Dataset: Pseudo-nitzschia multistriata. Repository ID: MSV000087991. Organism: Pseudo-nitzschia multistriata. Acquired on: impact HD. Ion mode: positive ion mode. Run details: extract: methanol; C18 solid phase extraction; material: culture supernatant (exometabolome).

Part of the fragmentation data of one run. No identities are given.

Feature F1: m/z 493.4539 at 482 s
493.455, 100.0 / 123.004, 7.4 / 490.436, 6.6 / 267.101, 5.7 / 193.057, 4.9 / 491.291, 4.4 / 295.133, 4.1 / 491.334, 3.4 / 277.160, 3.2 / 223.072, 3.1

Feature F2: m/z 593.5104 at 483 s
593.511, 100.0 / 195.097, 1.3 / 133.051, 1.2 / 89.018, 1.0 / 193.057, 0.9 / 310.295, 0.9 / 122.059, 0.7 / 237.087, 0.7 / 137.022, 0.6 / 123.003, 0.6

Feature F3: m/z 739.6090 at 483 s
739.608, 100.0 / 736.609, 4.2 / 737.614, 3.9 / 500.389, 2.0 / 236.128, 1.4 / 737.511, 1.2 / 472.360, 1.0 / 283.246, 0.9 / 608.391, 0.7 / 737.382, 0.7

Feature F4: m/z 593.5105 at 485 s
593.510, 100.0 / 195.096, 0.5

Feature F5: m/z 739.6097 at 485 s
739.609, 100.0 / 736.612, 3.7 / 737.616, 3.6 / 500.390, 1.2 / 236.127, 0.9 / 737.498, 0.7 / 181.055, 0.6 / 501.387, 0.6 / 737.399, 0.6 / 285.249, 0.6

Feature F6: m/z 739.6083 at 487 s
739.608, 100.0 / 736.612, 6.7 / 737.609, 2.4 / 500.391, 1.3 / 236.128, 1.2 / 283.247, 1.0 / 501.392, 0.9 / 284.255, 0.9 / 472.355, 0.9 / 473.357, 0.9

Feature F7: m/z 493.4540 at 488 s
493.454, 100.0 / 123.004, 8.9 / 195.072, 5.8 / 137.022, 5.5 / 163.042, 4.3 / 109.025, 3.8 / 491.438, 3.7 / 181.053, 3.5 / 209.052, 3.4 / 491.292, 3.4

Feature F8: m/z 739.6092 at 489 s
739.609, 100.0 / 736.610, 7.0 / 737.617, 4.0 / 500.389, 1.5 / 236.130, 1.5 / 295.131, 1.2 / 663.456, 1.2 / 474.375, 1.1 / 381.182, 1.0 / 501.393, 1.0

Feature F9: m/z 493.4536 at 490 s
493.456, 100.0 / 197.053, 12.5 / 307.094, 8.8 / 490.432, 7.5 / 491.257, 7.4 / 307.139, 6.0 / 271.097, 5.9 / 323.134, 5.7 / 491.443, 5.6 / 409.210, 5.0

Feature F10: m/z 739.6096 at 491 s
739.610, 100.0 / 736.611, 7.5 / 737.616, 4.4 / 500.394, 2.5 / 551.329, 2.3 / 123.003, 1.3 / 474.375, 1.2 / 80.001, 1.2 / 737.408, 1.2 / 137.021, 1.1

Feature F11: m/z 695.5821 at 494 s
695.583, 100.0 / 693.600, 2.5 / 293.120, 1.3 / 137.023, 1.3 / 123.005, 1.2 / 181.057, 0.9 / 693.449, 0.8 / 693.494, 0.8 / 283.249, 0.8 / 195.075, 0.7

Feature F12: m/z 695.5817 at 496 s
695.582, 100.0 / 693.601, 1.8 / 197.050, 1.0 / 209.055, 0.9 / 123.003, 0.7 / 284.250, 0.6 / 693.374, 0.6 / 693.458, 0.6 / 223.075, 0.5 / 181.055, 0.5

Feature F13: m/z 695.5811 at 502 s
695.583, 100.0 / 693.608, 1.8 / 693.472, 1.0 / 193.055, 0.9 / 325.149, 0.8 / 307.129, 0.8 / 123.007, 0.7 / 693.373, 0.7 / 255.100, 0.6 / 375.257, 0.6

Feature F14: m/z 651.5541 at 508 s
651.555, 100.0 / 137.023, 1.1 / 323.129, 1.1 / 649.453, 1.1 / 197.051, 1.1 / 123.004, 1.1 / 279.137, 1.0 / 649.353, 0.9 / 329.146, 0.9 / 381.181, 0.7

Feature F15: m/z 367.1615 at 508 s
237.091, 100.0 / 209.056, 82.0 / 367.158, 61.5 / 179.073, 47.3 / 137.024, 45.2 / 193.058, 41.0 / 197.052, 41.0 / 123.006, 36.7 / 284.278, 34.6 / 195.076, 33.6

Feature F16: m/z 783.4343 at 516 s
783.435, 100.0 / 122.059, 63.3 / 555.218, 23.3 / 124.050, 12.7 / 123.061, 8.3 / 556.221, 6.6 / 551.334, 4.2 / 118.084, 4.1 / 561.447, 3.8 / 123.004, 3.8

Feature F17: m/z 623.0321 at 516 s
623.032, 100.0 / 540.002, 92.5 / 477.985, 35.7 / 558.015, 29.3 / 620.429, 27.3 / 621.427, 26.2 / 393.962, 22.0 / 475.987, 21.0 / 541.008, 20.9 / 415.964, 16.8

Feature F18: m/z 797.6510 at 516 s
797.652, 100.0 / 132.102, 8.6 / 713.396, 6.6 / 123.004, 2.8 / 312.282, 2.2 / 130.121, 2.0 / 133.107, 1.8 / 794.428, 1.8 / 555.218, 1.7 / 351.169, 1.7

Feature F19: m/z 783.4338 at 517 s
783.434, 100.0 / 122.059, 55.6 / 555.218, 31.0 / 556.223, 6.2 / 123.062, 5.9 / 118.085, 4.7 / 270.966, 2.7 / 781.415, 2.5 / 197.051, 2.4 / 123.004, 2.4

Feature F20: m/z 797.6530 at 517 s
797.651, 100.0 / 132.104, 10.3 / 713.392, 5.3 / 714.390, 4.0 / 138.058, 2.5 / 133.105, 2.1 / 253.082, 1.7 / 211.067, 1.3 / 263.108, 1.3 / 794.443, 1.3

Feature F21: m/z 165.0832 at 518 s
124.049, 100.0 / 83.014, 15.9 / 107.019, 15.1 / 148.053, 13.6 / 149.057, 9.0 / 125.055, 6.9 / 108.023, 6.5

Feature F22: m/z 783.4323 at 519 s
783.434, 100.0 / 122.059, 65.5 / 555.218, 21.4 / 118.085, 12.4 / 556.222, 7.5 / 124.051, 6.7 / 123.060, 5.2 / 781.426, 4.7 / 561.443, 3.8 / 273.163, 3.4

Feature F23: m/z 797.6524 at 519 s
797.653, 100.0 / 132.102, 14.8 / 713.395, 7.5 / 123.006, 2.7 / 133.107, 2.7 / 795.443, 2.5 / 271.094, 1.9 / 711.356, 1.9 / 137.022, 1.8 / 337.125, 1.8

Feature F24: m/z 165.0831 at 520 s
124.049, 100.0 / 83.014, 19.3 / 148.053, 15.3 / 125.055, 5.2 / 107.023, 4.8

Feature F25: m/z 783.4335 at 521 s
783.433, 100.0 / 122.059, 57.0 / 118.084, 40.6 / 555.219, 37.2 / 565.122, 15.4 / 124.049, 12.7 / 556.224, 8.2 / 781.429, 6.7 / 566.128, 6.3 / 119.087, 6.1

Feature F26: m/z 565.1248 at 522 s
565.125, 100.0 / 436.962, 5.9 / 437.967, 2.9 / 563.108, 1.8 / 258.982, 1.2 / 469.962, 1.2 / 438.972, 1.2 / 422.945, 0.7 / 318.906, 0.6 / 331.913, 0.6

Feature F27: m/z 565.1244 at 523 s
565.125, 100.0 / 436.963, 7.6 / 437.970, 3.6 / 563.110, 2.3 / 258.981, 1.1 / 438.965, 1.0 / 469.960, 1.0 / 257.972, 0.8 / 450.976, 0.7 / 451.989, 0.5

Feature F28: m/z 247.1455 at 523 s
124.050, 100.0 / 148.055, 26.8 / 165.082, 12.0 / 125.052, 8.1 / 107.020, 7.5 / 164.888, 6.7 / 83.015, 5.2 / 121.055, 3.5 / 132.101, 3.0 / 206.113, 2.6

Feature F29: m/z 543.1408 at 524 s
543.142, 100.0 / 374.944, 5.2 / 541.284, 4.3 / 463.194, 4.2 / 198.949, 3.6 / 123.004, 3.2

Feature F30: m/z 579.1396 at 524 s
579.139, 100.0 / 436.961, 10.2 / 537.096, 8.7 / 577.123, 6.2 / 437.976, 4.4 / 538.104, 4.1 / 195.074, 2.9 / 438.965, 2.3 / 423.952, 2.1 / 509.058, 2.1

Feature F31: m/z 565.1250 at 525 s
565.124, 100.0 / 186.968, 29.6 / 104.952, 16.8 / 268.980, 11.9 / 254.963, 6.8 / 436.965, 6.5 / 172.950, 5.9 / 437.970, 3.4 / 563.106, 2.5 / 563.574, 1.9

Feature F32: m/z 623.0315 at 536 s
623.032, 100.0 / 540.003, 78.0 / 477.985, 27.2 / 558.017, 26.4 / 393.960, 20.1 / 475.989, 15.6 / 455.981, 14.0 / 413.971, 13.6 / 415.966, 9.7 / 541.009, 9.7

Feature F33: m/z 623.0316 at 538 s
623.033, 100.0 / 540.004, 90.2 / 477.984, 39.5 / 558.017, 30.0 / 393.962, 19.7 / 475.989, 19.6 / 413.969, 14.0 / 415.965, 12.8 / 455.982, 12.6 / 541.005, 11.0

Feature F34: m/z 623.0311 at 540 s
623.032, 100.0 / 540.003, 83.3 / 477.982, 36.5 / 558.015, 28.1 / 475.988, 18.9 / 455.980, 14.9 / 393.959, 14.8 / 415.964, 12.3 / 413.971, 12.3 / 331.940, 9.5

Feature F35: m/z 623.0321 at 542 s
623.031, 100.0 / 540.003, 83.6 / 477.983, 30.4 / 558.016, 28.0 / 475.988, 17.5 / 393.961, 16.7 / 455.981, 16.2 / 413.968, 11.7 / 415.963, 11.6 / 541.006, 9.1

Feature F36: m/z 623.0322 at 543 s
623.032, 100.0 / 540.003, 79.9 / 477.983, 29.1 / 558.015, 28.8 / 455.979, 16.3 / 475.988, 16.1 / 393.962, 15.6 / 541.004, 11.2 / 415.962, 10.6 / 413.967, 9.6

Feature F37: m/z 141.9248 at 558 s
112.991, 100.0 / 111.982, 41.5 / 126.001, 21.3 / 80.003, 6.8 / 96.966, 4.6 / 120.968, 3.9 / 72.890, 3.8 / 136.995, 3.7 / 108.919, 3.6 / 98.984, 3.1

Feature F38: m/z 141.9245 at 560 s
112.991, 100.0 / 111.983, 24.4 / 126.001, 20.1 / 108.919, 6.8 / 96.964, 6.2 / 119.988, 5.9 / 70.948, 5.4 / 137.937, 4.4 / 118.906, 3.7 / 121.983, 3.5

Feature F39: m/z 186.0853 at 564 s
138.984, 100.0 / 140.980, 81.4 / 181.000, 58.0 / 186.085, 44.7 / 96.966, 42.1 / 120.971, 36.9 / 163.999, 36.5 / 162.987, 28.1 / 144.975, 22.4 / 137.003, 22.2

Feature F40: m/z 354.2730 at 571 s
103.034, 100.0 / 87.002, 20.7 / 240.889, 16.4 / 101.055, 15.4 / 163.105, 10.0 / 87.978, 9.1 / 160.011, 8.8 / 89.015, 8.6 / 107.031, 7.1 / 58.998, 6.9

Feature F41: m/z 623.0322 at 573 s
623.032, 100.0 / 540.002, 89.6 / 477.984, 35.0 / 558.014, 30.3 / 475.987, 19.1 / 393.962, 17.5 / 455.981, 14.7 / 413.968, 12.0 / 415.964, 11.6 / 331.940, 10.0

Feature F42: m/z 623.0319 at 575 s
623.032, 100.0 / 540.003, 88.8 / 477.984, 34.0 / 558.014, 28.9 / 475.987, 21.7 / 393.961, 18.5 / 455.980, 14.3 / 415.963, 12.8 / 413.968, 12.8 / 541.006, 10.2

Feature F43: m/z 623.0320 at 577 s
623.032, 100.0 / 540.003, 85.8 / 477.984, 33.0 / 558.014, 28.3 / 475.989, 21.6 / 393.962, 17.8 / 455.981, 15.5 / 413.968, 14.0 / 415.965, 12.5 / 541.005, 11.1

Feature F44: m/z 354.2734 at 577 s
103.035, 100.0 / 87.000, 27.1 / 163.102, 14.4 / 89.017, 8.9 / 107.031, 8.5 / 101.053, 8.3 / 123.043, 8.0 / 119.033, 6.2 / 104.037, 5.2 / 87.978, 5.2

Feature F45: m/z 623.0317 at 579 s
623.032, 100.0 / 540.003, 87.1 / 477.984, 31.4 / 558.015, 28.6 / 393.961, 18.2 / 475.989, 17.3 / 455.981, 12.7 / 415.964, 11.5 / 413.968, 11.2 / 331.940, 9.5

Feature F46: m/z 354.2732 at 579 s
103.034, 100.0 / 87.000, 26.9 / 101.055, 14.0 / 163.103, 13.0 / 209.042, 6.4 / 223.992, 6.4 / 175.084, 5.6 / 219.096, 5.5 / 316.924, 5.4 / 87.977, 5.3

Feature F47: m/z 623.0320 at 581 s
623.033, 100.0 / 540.004, 88.9 / 477.984, 33.6 / 558.015, 28.1 / 475.988, 19.6 / 393.962, 19.5 / 455.980, 16.0 / 413.969, 12.8 / 415.964, 12.3 / 541.007, 12.0

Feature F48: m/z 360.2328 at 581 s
360.234, 100.0 / 87.978, 43.7 / 318.912, 14.4 / 316.913, 13.7 / 334.923, 9.6 / 135.080, 9.5 / 151.961, 9.1 / 121.066, 8.2 / 214.966, 7.3 / 131.057, 7.1

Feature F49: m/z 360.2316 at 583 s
360.234, 100.0 / 87.977, 69.5 / 148.992, 16.4 / 217.041, 13.6 / 167.053, 12.5 / 318.914, 12.5 / 259.049, 10.6 / 268.889, 9.6 / 294.897, 9.6 / 173.959, 9.5

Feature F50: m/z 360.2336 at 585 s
360.231, 100.0 / 87.978, 65.1 / 316.916, 26.1 / 318.910, 15.6 / 336.920, 15.0 / 146.940, 13.0 / 148.954, 12.5 / 164.941, 12.0 / 252.887, 11.1 / 166.960, 10.6

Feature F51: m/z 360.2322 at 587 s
360.232, 100.0 / 87.978, 60.3 / 334.926, 17.9 / 191.967, 11.9 / 250.877, 10.8 / 104.995, 10.7 / 275.145, 10.4 / 187.976, 9.4 / 100.044, 8.7

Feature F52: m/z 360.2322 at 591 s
360.233, 100.0 / 87.978, 75.5 / 336.919, 24.8 / 318.909, 18.6 / 72.951, 12.9 / 316.913, 12.7 / 220.995, 11.8 / 191.040, 11.5 / 319.910, 11.3

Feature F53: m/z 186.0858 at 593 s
138.983, 100.0 / 186.084, 36.8 / 181.001, 27.8 / 162.987, 25.4 / 120.970, 21.3 / 96.966, 17.0 / 102.956, 14.2 / 137.000, 13.5 / 140.979, 12.7 / 163.998, 11.7

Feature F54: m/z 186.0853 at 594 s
138.984, 100.0 / 120.971, 37.7 / 181.001, 35.9 / 186.085, 34.8 / 162.989, 26.8 / 140.980, 18.5 / 116.933, 13.1 / 115.016, 11.5 / 96.966, 10.9 / 146.941, 10.8

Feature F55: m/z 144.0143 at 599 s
112.991, 100.0 / 111.982, 34.8 / 126.001, 30.1 / 144.015, 29.6 / 96.966, 5.0 / 113.995, 4.4 / 121.929, 4.0 / 70.947, 3.5 / 98.962, 3.4 / 113.978, 2.9

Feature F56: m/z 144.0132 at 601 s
112.989, 100.0 / 111.981, 32.5 / 126.000, 27.6 / 144.014, 24.0 / 114.985, 6.8 / 113.994, 6.2 / 70.947, 5.8 / 98.960, 3.7 / 80.003, 3.5 / 121.927, 3.0
